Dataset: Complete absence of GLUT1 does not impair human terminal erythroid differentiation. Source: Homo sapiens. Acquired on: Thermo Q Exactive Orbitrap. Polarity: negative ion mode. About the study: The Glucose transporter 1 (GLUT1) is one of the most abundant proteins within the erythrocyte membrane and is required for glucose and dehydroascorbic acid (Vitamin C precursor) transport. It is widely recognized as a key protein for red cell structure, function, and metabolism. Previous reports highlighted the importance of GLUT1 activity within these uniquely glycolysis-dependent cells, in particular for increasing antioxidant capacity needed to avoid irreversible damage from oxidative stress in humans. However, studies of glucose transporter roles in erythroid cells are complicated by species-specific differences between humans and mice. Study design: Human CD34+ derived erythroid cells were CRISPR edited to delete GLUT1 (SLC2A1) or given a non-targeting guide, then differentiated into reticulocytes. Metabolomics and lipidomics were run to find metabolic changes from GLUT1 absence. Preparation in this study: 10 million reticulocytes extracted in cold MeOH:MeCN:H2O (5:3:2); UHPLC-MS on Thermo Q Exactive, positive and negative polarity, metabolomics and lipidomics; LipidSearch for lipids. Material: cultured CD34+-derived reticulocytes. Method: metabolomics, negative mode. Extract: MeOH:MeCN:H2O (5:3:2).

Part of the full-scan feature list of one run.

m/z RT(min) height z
218.9590 1.16 2.9e3 -
240.9104 1.16 2.0e3 -
146.9373 1.17 1.1e4 -
190.9275 1.17 8.3e3 -
204.9433 1.17 5.7e3 -
118.9253 1.17 4.5e3 -
171.9458 1.17 3.2e3 -
260.8484 1.17 2.3e3 -
214.9480 1.17 2.0e3 -
171.0652 1.17 1.7e3 -
113.9247 1.17 1.6e3 -
128.9581 1.18 3.0e4 -
146.9599 1.18 1.4e4 -
99.9242 1.18 1.4e4 -
204.9125 1.18 8.4e3 -
220.8866 1.18 6.7e3 -
178.9329 1.18 6.6e3 -
144.9221 1.18 6.4e3 -
134.9717 1.18 4.7e3 -
116.9581 1.18 4.3e3 -
326.8513 1.18 3.6e3 -
310.8776 1.18 3.6e3 -
178.9411 1.18 3.3e3 -
194.9233 1.18 3.3e3 -
116.9630 1.18 1.8e3 -
239.0770 1.18 1.7e3 -
192.8816 1.18 1.3e3 -
115.9192 1.19 4.4e4 -
164.0705 1.19 1.7e4 1
162.9668 1.19 1.6e4 -
162.8922 1.19 1.5e4 -
159.8926 1.19 1.2e4 -
114.9326 1.19 1.2e4 -
160.8915 1.19 1.1e4 -
162.9589 1.19 1.1e4 -
244.9054 1.19 8.0e3 -
161.8928 1.19 7.7e3 -
100.9320 1.19 6.9e3 -
143.9143 1.19 5.8e3 -
116.9194 1.19 4.5e3 -
174.9688 1.19 2.8e3 -
143.9901 1.19 2.8e3 -
232.0585 1.19 2.7e3 -
102.9472 1.19 2.6e3 -
136.0390 1.19 2.6e3 -
256.9589 1.19 2.2e3 -
100.9244 1.19 1.8e3 -
181.0707 1.19 1.7e3 -
96.9747 1.19 1.7e3 -
96.9205 1.19 1.6e3 -
181.0083 1.19 1.6e3 -
216.8530 1.19 1.5e3 -
188.9384 1.19 3.9e3 -
597.0985 1.19 1.8e3 -
280.8430 1.19 1.5e3 -
261.0877 1.21 4.9e3 -
95.9786 1.21 2.4e3 -
200.9231 1.21 2.3e3 -
164.9261 1.21 2.0e3 -
306.8976 1.21 1.8e3 -
94.0283 1.21 1.5e3 -
149.0595 1.21 1.4e3 -
119.9455 1.22 5.6e3 -
134.9717 1.22 5.0e3 -
236.8699 1.22 2.3e3 -
368.8358 1.22 2.1e3 -
268.9243 1.22 1.8e3 -
236.9179 1.22 1.8e3 -
141.0696 1.22 1.7e3 -
118.9309 1.22 1.5e3 -
350.8699 1.23 2.8e3 -
184.9491 1.24 2.1e3 -
170.0448 1.24 1.7e3 -
805.1040 1.24 1.4e3 -
239.0771 1.24 1.7e3 -
377.0035 1.24 1.4e3 -
394.8386 1.24 1.4e3 -
137.0230 1.25 1.1e4 -
106.0395 1.25 5.8e3 -
132.9448 1.25 2.5e3 -
582.1406 1.25 1.5e3 -
142.9949 1.25 1.4e3 -
212.9780 1.25 1.4e3 -
307.1120 1.26 3.9e3 -
176.9349 1.26 2.6e3 -
194.8760 1.26 1.7e3 -
270.8999 1.26 1.6e3 -
134.9243 1.26 1.4e3 -
173.9937 1.27 3.5e3 -
234.8716 1.27 3.1e3 -
120.8953 1.27 1.5e3 -
132.9220 1.28 3.1e3 -
112.0025 1.28 1.9e3 -
164.0341 1.28 1.6e3 -
132.9801 1.29 2.9e3 -
159.9380 1.29 1.7e3 -
164.9769 1.29 1.5e3 -
278.9026 1.30 1.5e3 -
220.9129 1.30 1.7e3 -
175.9583 1.30 1.4e3 -
131.0335 1.30 1.3e3 -
387.0966 1.31 1.8e3 -
240.9449 1.31 1.6e3 -
178.9480 1.31 1.4e3 -
180.9510 1.32 1.5e3 -
145.0313 1.32 1.5e3 -
338.9296 1.32 1.5e3 -
222.9149 1.32 1.4e3 -
230.0453 1.32 1.4e3 -
240.0636 1.33 2.4e3 -
667.1406 1.33 2.3e3 -
156.8936 1.34 1.1e4 -
204.9698 1.34 7.0e3 -
240.8697 1.34 5.4e3 -
176.9827 1.34 4.4e3 -
237.8707 1.34 3.6e3 -
122.9661 1.34 2.6e3 -
178.9019 1.34 2.4e3 -
167.0190 1.34 2.2e3 -
74.9894 1.34 1.7e3 -
216.8530 1.34 1.7e3 -
210.9577 1.34 1.5e3 -
171.0263 1.34 1.5e3 -
200.8887 1.34 1.4e3 -
186.9380 1.34 1.4e3 -
236.8608 1.34 1.4e3 -
155.0004 1.34 1.4e3 -
236.9917 1.34 1.4e3 -
167.0365 1.35 5.3e3 -
180.9650 1.35 2.0e3 -
192.0656 1.35 1.9e3 -
181.0084 1.35 1.7e3 -
264.9133 1.35 1.6e3 -
144.0653 1.35 1.4e3 -
116.9193 1.36 2.2e3 -
286.8903 1.36 1.5e3 -
172.0222 1.36 1.9e3 -
377.0036 1.36 1.6e3 -
804.1071 1.36 1.5e3 -
80.9152 1.38 7.1e3 -
78.9172 1.38 5.7e3 -
177.9848 1.38 2.9e3 -
127.0750 1.38 1.8e3 -
747.1362 1.38 1.7e3 -
449.0428 1.38 1.6e3 -
254.9969 1.38 1.6e3 -
101.0592 1.39 3.1e3 -
304.9640 1.39 1.9e3 -
192.9105 1.39 1.8e3 -
239.0770 1.39 1.8e3 -
178.9716 1.39 1.6e3 -
182.9667 1.39 1.5e3 -
159.9379 1.39 1.5e3 -
93.0330 1.40 1.9e3 -
805.1051 1.40 1.6e3 -
85.0027 1.40 1.5e3 -
177.8589 1.41 2.1e3 -
582.1409 1.41 1.8e3 -
126.9036 1.41 1.7e3 -
246.8975 1.41 1.6e3 -
108.9004 1.41 1.6e3 -
137.0230 1.42 2.7e4 1
115.9192 1.42 1.4e4 -
164.8943 1.42 6.5e3 -
134.9716 1.42 4.4e3 -
238.8696 1.42 3.8e3 -
463.1133 1.42 2.7e3 -
211.0393 1.42 2.2e3 -
731.1765 1.42 2.2e3 -
239.8709 1.42 2.0e3 -
228.0296 1.42 1.9e3 -
244.8743 1.42 1.7e3 -
804.1066 1.42 1.6e3 -
213.0550 1.42 1.6e3 -
163.0024 1.42 1.5e3 -
144.0734 1.42 1.4e3 -
122.0233 1.42 4.9e3 -
90.0082 1.42 1.5e3 -
118.9299 1.44 2.0e3 -
131.0335 1.44 1.9e3 -
82.0282 1.44 1.7e3 -
189.9741 1.44 1.6e3 -
298.0465 1.44 1.5e3 -
118.9254 1.45 4.0e3 -
817.1578 1.45 1.6e3 -
216.0171 1.46 1.9e3 -
387.0971 1.47 1.5e3 -
186.1125 1.48 2.0e3 -
242.8724 1.48 2.3e3 -
656.1595 1.48 1.8e3 -
272.8605 1.48 1.5e3 -
597.0986 1.49 1.9e3 -
445.0844 1.49 1.9e3 -
253.2169 1.49 1.8e3 -
190.9274 1.50 2.4e3 -
671.0992 1.50 2.2e3 -
284.2673 1.50 1.6e3 -
262.9288 1.50 1.5e3 -
126.0546 1.50 1.4e3 -
178.8872 1.51 1.6e3 -
685.1708 1.51 1.5e3 -
220.9129 1.53 1.4e3 -
194.8760 1.53 1.8e3 -
268.9241 1.53 1.8e3 -
187.1329 1.53 1.4e3 -
160.9531 1.54 2.4e3 -
198.8915 1.54 1.6e3 -
164.9620 1.54 1.5e3 -
286.8904 1.54 1.4e3 -
94.9790 1.55 4.6e4 -
136.8902 1.55 4.4e4 -
171.0110 1.55 2.9e4 1
115.9192 1.55 2.6e4 -
135.8934 1.55 1.4e4 -
96.9585 1.55 9.9e3 -
158.8919 1.55 6.7e3 -
132.9800 1.55 5.1e3 -
137.8904 1.55 4.7e3 -
90.9697 1.55 3.7e3 -
129.0178 1.55 2.8e3 -
113.0341 1.55 2.7e3 -
240.0635 1.55 2.7e3 -
178.8578 1.55 2.0e3 -
177.8588 1.55 2.0e3 -
684.1729 1.55 1.9e3 -
300.9527 1.55 1.9e3 -
150.9089 1.55 1.8e3 -
161.9124 1.55 1.8e3 -
818.1575 1.55 1.7e3 -
250.1444 1.55 1.7e3 -
155.0005 1.55 1.6e3 -
174.8597 1.55 1.5e3 -
145.0605 1.55 1.4e3 -
98.9703 1.55 1.4e3 -
97.0391 1.55 1.4e3 -
68.0125 1.56 4.7e3 -
106.9269 1.56 3.3e3 -
111.0072 1.56 2.7e3 -
213.1853 1.56 2.2e3 -
351.2026 1.56 1.7e3 -
132.9798 1.57 3.9e3 -
152.8853 1.57 3.8e3 -
118.8982 1.57 3.6e3 -
162.9537 1.57 3.1e3 -
208.0607 1.57 2.8e3 -
196.9047 1.57 2.1e3 -
130.0495 1.57 2.1e3 -
85.0027 1.57 1.7e3 -
96.9750 1.57 1.6e3 -
150.8882 1.58 1.1e4 -
132.9220 1.58 4.2e3 -
125.0342 1.58 1.9e3 -
176.9693 1.58 1.8e3 -
149.9356 1.58 1.7e3 -
259.0731 1.58 1.6e3 -
144.0652 1.58 1.3e3 -
118.9271 1.59 2.3e3 -
747.1360 1.59 2.2e3 -
210.9577 1.59 1.7e3 -
260.8485 1.59 1.4e3 -
238.0943 1.59 1.8e3 -
144.9979 1.60 1.4e4 1
228.9313 1.60 5.4e3 -
131.9830 1.60 3.9e3 -
89.9241 1.60 2.9e3 -
120.8953 1.60 2.3e3 -
76.9573 1.60 2.2e3 -
804.1061 1.60 2.0e3 -
239.0770 1.60 1.9e3 -
212.8487 1.60 1.8e3 -
250.8973 1.60 1.8e3 -
522.0830 1.60 1.8e3 -
126.9036 1.60 1.7e3 -
817.1574 1.60 1.6e3 -
324.9140 1.60 1.4e3 -
188.9707 1.61 2.8e4 -
187.0088 1.61 2.2e4 -
146.9599 1.61 1.8e4 -
150.8883 1.61 1.1e4 -
202.9865 1.61 8.6e3 -
208.9602 1.61 7.9e3 -
102.9871 1.61 6.3e3 -
201.0246 1.61 5.6e3 -
103.0385 1.61 5.1e3 -
159.0137 1.61 4.5e3 -
117.0028 1.61 4.4e3 -
234.9753 1.61 3.7e3 -
189.0064 1.61 3.7e3 -
143.9901 1.61 3.1e3 -
176.9489 1.61 2.8e3 -
143.9143 1.61 2.6e3 -
151.0500 1.61 2.4e3 -
204.9433 1.61 2.1e3 -
212.9860 1.61 1.8e3 -
151.8885 1.61 1.7e3 -
222.9549 1.61 1.6e3 -
91.0275 1.61 1.6e3 -
236.9918 1.61 1.6e3 -
231.0213 1.61 1.6e3 -
582.1402 1.61 1.5e3 -
158.0810 1.61 1.5e3 -
305.0785 1.61 1.5e3 -
227.1647 1.61 1.5e3 -
192.9638 1.61 1.5e3 -
91.9196 1.61 1.3e3 -
114.9871 1.62 5.5e3 -
198.8962 1.62 1.4e3 -
108.9000 1.62 1.4e3 -
92.9997 1.62 1.3e3 -
206.9437 1.63 8.3e3 -
159.9808 1.63 2.3e3 -
177.8589 1.63 1.9e3 -
196.8682 1.63 1.8e3 -
214.9479 1.63 1.7e3 -
228.9636 1.63 1.7e3 -
161.0344 1.63 1.6e3 -
178.9480 1.63 1.4e3 -
130.9822 1.64 2.9e4 -
118.9648 1.64 5.4e3 -
146.9373 1.64 4.8e3 -
87.0184 1.64 2.4e3 -
684.1730 1.64 1.9e3 -
108.9223 1.64 1.8e3 -
175.9676 1.64 1.6e3 -
120.9534 1.65 2.2e3 -
242.9430 1.65 2.1e3 -
157.0858 1.65 2.3e4 -
159.9781 1.65 9.9e3 -
222.9760 1.65 4.9e3 -
194.9233 1.65 3.7e3 -
162.9640 1.65 3.1e3 -
146.9956 1.65 2.4e3 -
171.0263 1.65 2.3e3 -
217.0022 1.65 2.3e3 -
803.1058 1.65 2.2e3 -
180.8584 1.65 2.0e3 -
641.1263 1.65 1.9e3 -
213.0550 1.65 1.9e3 -
184.0474 1.65 1.7e3 -
244.8743 1.65 1.7e3 -
148.9377 1.65 1.7e3 -
189.9742 1.65 1.6e3 -
174.9550 1.66 4.8e4 1
160.9752 1.66 1.7e4 -
160.9378 1.66 1.6e4 -
192.9279 1.66 9.4e3 -
314.0776 1.66 6.0e3 -
240.9812 1.66 5.6e3 -
162.9332 1.66 5.6e3 -
220.9595 1.66 4.9e3 -
226.9654 1.66 4.8e3 -
132.9799 1.66 4.3e3 -
208.9391 1.66 3.7e3 -
150.9458 1.66 3.2e3 -
154.9461 1.66 2.8e3 -
254.9970 1.66 2.6e3 -
188.0095 1.66 2.3e3 -
274.9317 1.66 2.3e3 -
144.0733 1.66 2.2e3 -
244.9633 1.66 2.1e3 -
200.8885 1.66 1.7e3 -
224.0318 1.66 1.5e3 -
241.0624 1.66 1.3e3 -
242.9109 1.66 1.3e3 -
129.0029 1.67 3.1e3 -
220.9647 1.67 1.5e3 -
146.9221 1.68 1.3e4 -
381.1066 1.68 9.9e3 -
148.9175 1.68 6.9e3 -
204.1233 1.68 5.5e3 -
261.0876 1.68 4.3e3 -
68.9941 1.68 3.6e3 -
140.9847 1.68 2.4e3 -
526.1647 1.69 4.8e4 -
217.1074 1.69 1.3e4 -
90.9319 1.69 1.1e4 -
165.0181 1.69 1.1e4 -
271.0699 1.69 8.8e3 -
98.0231 1.69 8.6e3 -
479.1967 1.69 8.5e3 -
72.0075 1.69 3.8e3 -
92.9275 1.69 3.6e3 -
162.9300 1.69 3.5e3 -
130.0859 1.69 2.4e3 -
118.0396 1.69 1.6e3 -
157.0857 1.70 5.0e4 -
238.0716 1.70 3.7e4 -
261.1341 1.70 1.5e4 -
227.0920 1.70 1.4e4 -
145.0857 1.70 1.3e4 -
106.0395 1.70 1.1e4 -
199.0967 1.70 1.1e4 -
317.1139 1.70 9.0e3 -
173.9936 1.70 7.8e3 -
273.1341 1.70 7.5e3 -
116.0338 1.70 7.5e3 -
215.0918 1.70 7.2e3 -
179.0339 1.70 5.8e3 -
74.0231 1.70 5.2e3 -
73.0278 1.70 3.9e3 -
